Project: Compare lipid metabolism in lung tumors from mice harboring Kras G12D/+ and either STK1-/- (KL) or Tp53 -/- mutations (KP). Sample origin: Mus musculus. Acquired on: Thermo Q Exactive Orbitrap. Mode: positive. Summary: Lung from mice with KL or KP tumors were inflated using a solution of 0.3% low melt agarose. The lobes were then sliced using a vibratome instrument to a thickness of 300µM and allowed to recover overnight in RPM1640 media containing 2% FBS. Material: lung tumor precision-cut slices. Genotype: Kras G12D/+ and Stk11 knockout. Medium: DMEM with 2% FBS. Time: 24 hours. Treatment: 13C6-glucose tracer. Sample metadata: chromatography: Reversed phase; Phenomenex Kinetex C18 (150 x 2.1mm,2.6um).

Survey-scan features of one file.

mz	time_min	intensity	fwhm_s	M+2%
1694.056	10.76	9.9e5	4	51
711.535	10.76	9.5e5	6	-
804.538	10.76	9.4e5	6	-
608.532	10.76	9.2e5	6	-
713.543	10.76	8.8e5	5	80
864.574	10.76	8.5e5	29	-
944.769	10.76	7.5e5	28	-
643.523	10.76	7.3e5	7	-
734.495	10.77	2.2e6	11	-
740.520	10.77	1.0e6	7	-
1184.769	10.77	7.8e5	5	-
512.466	10.78	4.2e6	6	14
647.421	10.78	3.5e6	4	-
851.761	10.78	1.7e6	14	-
665.432	10.78	1.2e6	3	-
828.596	10.78	1.1e6	6	-
1243.751	10.78	8.9e5	10	-
878.798	10.78	8.8e5	40	-
817.568	10.79	7.4e6	5	-
770.532	10.79	1.9e6	6	-
794.532	10.79	1.6e6	5	-
850.596	10.79	1.5e6	13	-
1654.040	10.79	1.2e6	3	-
801.535	10.80	4.3e6	4	9
817.497	10.80	2.7e6	5	14
1590.024	10.80	2.1e6	4	71
708.553	10.80	1.6e6	4	-
808.584	10.80	1.3e6	16	-
932.796	10.80	8.2e5	37	-
725.542	10.81	4.9e6	5	17
537.487	10.81	2.6e6	5	-
1630.041	10.81	1.3e6	6	-
1606.040	10.81	1.3e6	5	109
909.547	10.81	1.1e6	6	-
540.497	10.81	9.3e5	4	-
1657.055	10.81	7.5e5	8	-
1583.047	10.81	1.2e6	4	49
1566.024	10.82	2.1e6	5	64
1559.050	10.82	1.8e6	5	91
832.567	10.82	9.4e5	6	-
828.562	10.82	7.4e5	5	-
824.542	10.83	4.3e6	7	12
588.546	10.83	3.4e6	6	-
926.574	10.83	1.8e6	7	-
582.526	10.83	1.5e6	6	-
585.536	10.83	1.3e6	5	-
651.534	10.83	8.4e5	6	-
1569.032	10.83	7.6e5	4	-
594.566	10.83	7.4e5	9	-
794.562	10.84	6.2e6	7	14
769.498	10.84	5.9e6	8	-
1500.045	10.84	4.7e6	4	32
843.657	10.84	3.4e6	13	-
777.535	10.84	3.2e6	6	13
586.539	10.84	2.6e6	7	-
844.605	10.84	2.3e6	6	-
1524.045	10.84	2.2e6	5	37
1548.045	10.84	2.1e6	5	38
584.532	10.84	1.9e6	6	-
587.543	10.84	1.7e6	5	-
782.602	10.84	1.7e6	6	56
809.541	10.84	1.6e6	7	-
780.596	10.84	1.3e6	7	-
778.590	10.84	1.1e6	6	-
794.502	10.84	1.0e6	7	-
1517.071	10.84	9.0e5	3	-
761.563	10.84	8.8e5	6	-
866.589	10.85	4.7e6	7	-
1511.051	10.85	3.7e6	5	38
590.553	10.85	3.3e6	7	-
1516.007	10.85	1.9e6	6	-
1632.054	10.85	1.7e6	6	55
729.504	10.85	1.1e6	6	-
792.515	10.85	8.9e5	4	-
1540.006	10.85	8.8e5	6	-
711.495	10.85	7.7e5	5	-
782.545	10.86	3.2e6	5	-
783.547	10.86	2.9e6	5	-
592.560	10.86	2.7e6	6	-
1535.051	10.86	2.3e6	5	50
581.522	10.86	9.2e5	7	-
903.578	10.87	6.6e6	7	67
776.542	10.87	2.5e6	8	-
1354.973	10.87	1.5e6	5	-
1635.066	10.87	9.8e5	5	-
763.570	10.87	8.5e5	6	-
862.624	10.88	1.3e6	7	-
811.521	10.88	1.2e6	11	-
615.487	10.88	9.7e5	5	-
792.575	10.88	7.7e5	4	-
750.563	10.88	4.4e6	5	10
800.543	10.88	4.3e6	10	-
510.487	10.88	1.4e6	5	-
611.474	10.89	6.2e6	5	-
888.558	10.89	3.3e6	7	-
848.579	10.89	2.0e6	5	-
887.554	10.89	1.7e6	7	-
806.532	10.89	1.3e6	6	-
1209.746	10.89	1.3e6	5	-
614.484	10.89	1.2e6	6	-
761.542	10.89	1.2e6	7	-
768.517	10.89	1.1e6	5	-
538.482	10.89	1.1e6	7	-
828.537	10.89	8.8e5	17	-
665.605	10.89	8.7e5	34	-
826.595	10.90	7.2e6	9	-
784.511	10.90	6.8e6	12	-
845.599	10.90	2.6e6	5	-
1244.783	10.90	1.7e6	5	29
793.498	10.90	1.6e6	8	-
855.774	10.90	1.6e6	19	-
853.768	10.90	1.5e6	28	-
877.795	10.90	1.4e6	41	-
760.584	10.90	1.3e6	5	-
810.600	10.90	9.8e5	8	-
794.722	10.90	9.8e5	27	-
997.795	10.90	9.2e5	9	-
793.580	10.90	7.4e5	6	-
808.511	10.91	5.3e6	15	-
760.511	10.91	4.6e6	13	-
970.776	10.91	3.4e6	34	-
797.732	10.91	2.4e6	36	20
785.541	10.91	2.1e6	5	-
856.776	10.91	1.8e6	19	-
763.522	10.91	8.5e5	6	-
880.774	10.91	7.6e5	37	-
782.531	10.92	1.6e6	5	-
566.418	10.92	1.4e6	5	-
854.771	10.92	1.4e6	36	-
1024.677	10.92	1.2e6	4	-
859.788	10.92	9.4e5	20	63
742.538	10.92	7.8e5	6	-
729.515	10.93	1.8e6	4	-
884.805	10.93	1.6e6	46	-
852.764	10.93	1.5e6	27	-
756.517	10.93	1.2e6	7	-
786.517	10.93	9.0e5	11	-
829.606	10.93	8.1e5	19	-
563.503	10.94	6.3e6	5	-
846.744	10.94	4.8e6	42	-
649.518	10.94	3.2e6	5	-
864.558	10.94	2.6e6	6	18
1249.738	10.94	1.5e6	5	-
1230.765	10.94	1.3e6	6	-
947.779	10.94	1.2e6	36	-
821.532	10.94	1.2e6	4	-
735.516	10.94	1.2e6	5	-
787.522	10.94	9.2e5	13	-
639.497	10.94	7.6e5	6	-
568.534	10.94	7.6e6	5	7
634.480	10.94	3.8e6	6	17
757.574	10.94	2.8e6	4	-
881.585	10.94	2.2e6	10	25
752.543	10.94	1.8e6	5	-
637.490	10.94	1.1e6	5	-
512.503	10.94	9.6e5	6	-
566.513	10.94	8.9e5	6	-
969.772	10.95	7.4e6	36	-
714.505	10.95	1.7e6	5	-
666.529	10.95	1.2e6	9	-
868.605	10.95	1.0e6	8	-
731.520	10.95	1.0e6	3	-
1546.053	10.95	8.3e5	3	-
863.554	10.95	8.1e5	9	-
852.610	10.95	8.0e5	9	-
604.528	10.96	7.4e6	6	13
679.706	10.96	6.8e6	4	13
861.548	10.96	4.6e6	12	-
713.510	10.96	1.9e6	5	-
873.763	10.96	1.8e6	68	-
819.514	10.96	1.8e6	5	-
803.553	10.96	1.7e6	4	-
857.780	10.96	1.7e6	32	-
690.506	10.96	1.6e6	14	-
818.570	10.96	7.6e5	6	-
628.528	10.97	7.0e6	12	16
820.578	10.97	3.9e6	5	16
796.577	10.97	2.2e6	5	-
749.531	10.97	1.9e6	3	-
1570.055	10.97	8.7e5	4	-
705.553	10.98	1.4e6	4	-
779.552	10.98	9.6e5	5	-
831.570	10.98	7.9e5	4	-
826.559	10.99	1.5e6	7	-
637.518	10.99	9.5e5	10	-
802.585	10.99	7.9e5	4	-
783.548	11.00	3.6e6	6	-
1451.031	11.00	1.7e6	5	-
891.534	11.00	1.7e6	4	-
1475.030	11.00	1.5e6	4	50
1425.015	11.00	9.2e5	5	-
928.590	11.00	8.0e5	6	-
793.582	11.00	7.9e5	6	-
691.510	11.00	7.6e5	14	-
803.614	11.00	7.4e5	4	-
886.579	11.01	6.3e6	4	13
802.537	11.01	2.0e6	9	-
1371.054	11.01	9.3e5	3	94
1359.015	11.01	2.5e6	4	42
873.547	11.01	1.1e6	4	-
700.487	11.02	5.9e6	5	-
1356.004	11.02	4.7e6	4	39
703.496	11.02	1.1e6	4	-
1367.042	11.02	1.0e6	3	97
616.528	11.02	8.0e5	6	-
855.652	11.03	5.8e6	6	14
705.596	11.03	4.7e6	6	36
731.531	11.03	3.5e6	9	11
755.531	11.03	2.7e6	7	-
613.518	11.03	2.3e6	9	-
862.578	11.03	2.0e6	5	-
890.573	11.03	1.7e6	5	-
867.535	11.03	9.0e5	6	-
893.583	11.03	7.4e5	3	-
561.523	11.04	1.3e6	5	-
834.526	11.04	8.6e5	15	-
820.547	11.05	4.8e6	5	-
696.474	11.05	1.9e6	5	-
731.737	11.05	7.6e5	3	-
745.498	11.06	2.9e6	6	-
1401.015	11.06	2.9e6	4	41
1081.698	11.06	2.1e6	5	-
1407.035	11.06	1.5e6	4	-
737.564	11.06	1.1e6	4	-
1568.061	11.06	7.4e5	4	-
558.526	11.07	3.4e6	5	-
576.586	11.07	3.3e6	5	-
760.609	11.07	1.7e6	5	77
582.606	11.07	1.5e6	5	-
743.584	11.07	1.1e6	5	-
770.643	11.07	8.6e5	4	-
618.226	11.07	7.6e5	4	-
564.546	11.08	7.6e6	5	-
562.539	11.08	6.4e6	5	-
568.559	11.08	6.0e6	5	-
560.533	11.08	4.7e6	4	-
743.553	11.08	4.1e6	5	29
563.543	11.08	4.0e6	5	-
570.566	11.08	3.5e6	5	-
561.536	11.08	3.1e6	5	-
756.596	11.08	3.0e6	5	95
574.580	11.08	2.9e6	5	-
559.529	11.08	2.6e6	5	-
580.599	11.08	2.5e6	5	-
754.589	11.08	2.3e6	5	-
1065.703	11.08	2.2e6	5	-
726.525	11.08	2.2e6	5	-
748.547	11.08	2.1e6	12	-
572.573	11.08	2.1e6	5	-
1446.025	11.08	1.9e6	4	40
1452.039	11.08	1.8e6	8	-
757.537	11.08	1.7e6	6	-
739.570	11.08	1.6e6	4	-
741.575	11.08	1.3e6	5	-
751.518	11.08	9.5e5	5	-
766.630	11.08	8.6e5	5	106
738.566	11.08	8.6e5	3	-
735.557	11.08	8.4e5	4	-
798.563	11.08	6.2e6	6	-
578.593	11.08	3.2e6	5	-
776.521	11.08	1.7e6	6	-
752.582	11.08	1.6e6	5	-
1560.056	11.08	1.3e6	3	-
775.547	11.08	1.3e6	7	-
738.505	11.08	1.3e6	6	-
750.576	11.08	9.9e5	5	-
825.646	11.08	9.4e5	8	-
804.611	11.08	8.3e5	7	-
1566.075	11.08	7.6e5	3	-
854.553	11.09	4.8e6	15	-
840.557	11.09	4.7e6	5	18
857.584	11.09	4.5e6	5	21
805.536	11.09	3.0e6	5	-
793.548	11.09	2.9e6	5	-
776.579	11.09	2.4e6	5	-
649.401	11.09	1.7e6	4	-
823.546	11.09	1.6e6	6	-
802.558	11.09	1.5e6	7	-
613.595	11.09	1.4e6	14	-
789.622	11.09	1.1e6	5	86
772.650	11.09	8.7e5	4	-
766.535	11.09	8.2e5	6	-
787.616	11.09	7.4e5	4	-
787.527	11.10	2.4e6	5	-
756.516	11.10	1.7e6	5	-
709.584	11.10	1.2e6	5	-
711.591	11.10	1.2e6	6	104
793.635	11.10	8.8e5	4	-
536.276	11.10	8.5e5	5	-
715.606	11.10	7.8e5	2	-
1033.733	11.11	2.8e6	6	21
723.539	11.11	2.0e6	4	-
739.526	11.11	1.7e6	8	-
786.527	11.11	1.4e6	13	-
709.608	11.11	1.4e6	5	-
790.537	11.11	1.1e6	5	77
779.588	11.11	7.4e5	7	-
589.518	11.12	3.3e6	6	-
612.591	11.12	3.0e6	18	-
716.521	11.12	2.7e6	7	-
816.574	11.12	2.6e6	4	-
810.527	11.12	2.0e6	15	-
707.577	11.12	1.4e6	3	-
761.532	11.12	7.6e5	4	-
530.287	11.12	7.4e5	4	-
769.548	11.13	3.5e6	4	-
512.277	11.13	1.1e6	4	-
888.594	11.13	1.1e6	5	-
583.508	11.13	7.8e5	9	-
1024.677	11.14	2.4e6	5	23
659.512	11.14	9.2e5	4	-
1229.771	11.15	2.1e6	5	27
1427.032	11.15	1.1e6	6	62
811.530	11.15	9.9e5	17	-
1472.042	11.15	9.3e5	4	-
725.591	11.15	7.9e5	6	-
538.519	11.15	7.3e5	15	-
800.579	11.15	4.5e6	7	-
679.448	11.15	2.8e6	4	17
596.582	11.15	1.5e6	6	-
722.511	11.15	9.7e5	12	-
1586.072	11.15	9.6e5	5	58
1620.090	11.15	8.8e5	3	-
777.535	11.15	7.8e5	5	-
1504.076	11.16	3.5e6	5	40
588.555	11.16	2.9e6	6	-
586.548	11.16	2.1e6	6	-
760.584	11.16	1.2e6	8	-
1450.083	11.16	1.1e6	4	-
838.594	11.16	1.1e6	8	-
769.597	11.16	8.0e5	5	-
592.568	11.17	4.7e6	6	-
590.562	11.17	4.1e6	6	-
594.575	11.17	3.9e6	6	-
780.605	11.17	1.2e6	5	-
727.598	11.17	1.1e6	6	83
765.585	11.17	9.5e5	5	-
779.601	11.17	7.7e5	2	-
776.592	11.17	7.7e5	4	-
1459.067	11.18	3.2e6	5	42
1409.040	11.18	3.0e6	6	-
801.582	11.18	2.6e6	7	-
1515.083	11.18	2.5e6	4	58
782.611	11.18	2.0e6	5	84
784.584	11.18	1.8e6	8	-
584.541	11.18	1.7e6	6	-
587.551	11.18	1.6e6	6	-
585.545	11.18	1.2e6	6	-
778.596	11.18	8.3e5	5	-
708.551	11.19	3.1e6	4	-
678.562	11.19	2.1e6	5	-
727.507	11.19	1.9e6	7	-
1520.039	11.19	1.4e6	5	-
1612.088	11.19	8.9e5	5	70
771.513	11.20	6.6e6	6	8
722.584	11.20	2.2e6	9	25
897.621	11.20	1.2e6	5	-
786.625	11.20	1.0e6	7	-
711.561	11.20	9.8e5	4	-
778.558	11.21	5.5e6	6	-
1408.037	11.21	3.3e6	6	-
605.550	11.21	3.0e6	4	-
814.595	11.21	2.2e6	6	-
1660.088	11.21	1.9e6	3	56
1411.046	11.21	1.6e6	6	-
1511.056	11.21	1.0e6	4	-
738.563	11.21	7.5e5	3	-
677.558	11.22	4.6e6	6	-
796.548	11.22	2.4e6	6	-
774.564	11.22	1.7e6	7	-
847.568	11.22	9.2e5	10	-
642.530	11.22	9.0e5	6	-
665.485	11.22	8.0e5	4	-
746.532	11.22	7.9e5	7	-
654.543	11.22	7.5e6	8	17
931.599	11.22	7.0e6	5	-
914.573	11.22	4.0e6	5	23
772.548	11.22	3.2e6	6	-
662.475	11.22	2.6e6	6	-
855.556	11.22	2.1e6	16	-
777.573	11.22	1.4e6	6	-
933.545	11.22	9.7e5	6	-
622.479	11.22	9.3e5	5	-
587.539	11.22	8.0e5	8	-
830.553	11.23	6.5e6	7	-
1636.088	11.23	2.5e6	3	49
1477.046	11.23	2.4e6	4	58
852.553	11.23	1.5e6	6	-
565.519	11.23	1.2e6	4	-
710.511	11.23	1.0e6	6	-
1592.081	11.23	8.7e5	4	-
850.593	11.23	8.7e5	11	-
900.801	11.24	3.1e6	38	-
809.563	11.24	2.9e6	14	27
737.551	11.24	1.1e6	4	-
644.591	11.24	1.0e6	5	-
750.504	11.25	1.9e6	6	-
739.557	11.25	1.8e6	4	-
1432.036	11.25	1.8e6	6	-
828.611	11.25	1.5e6	5	-
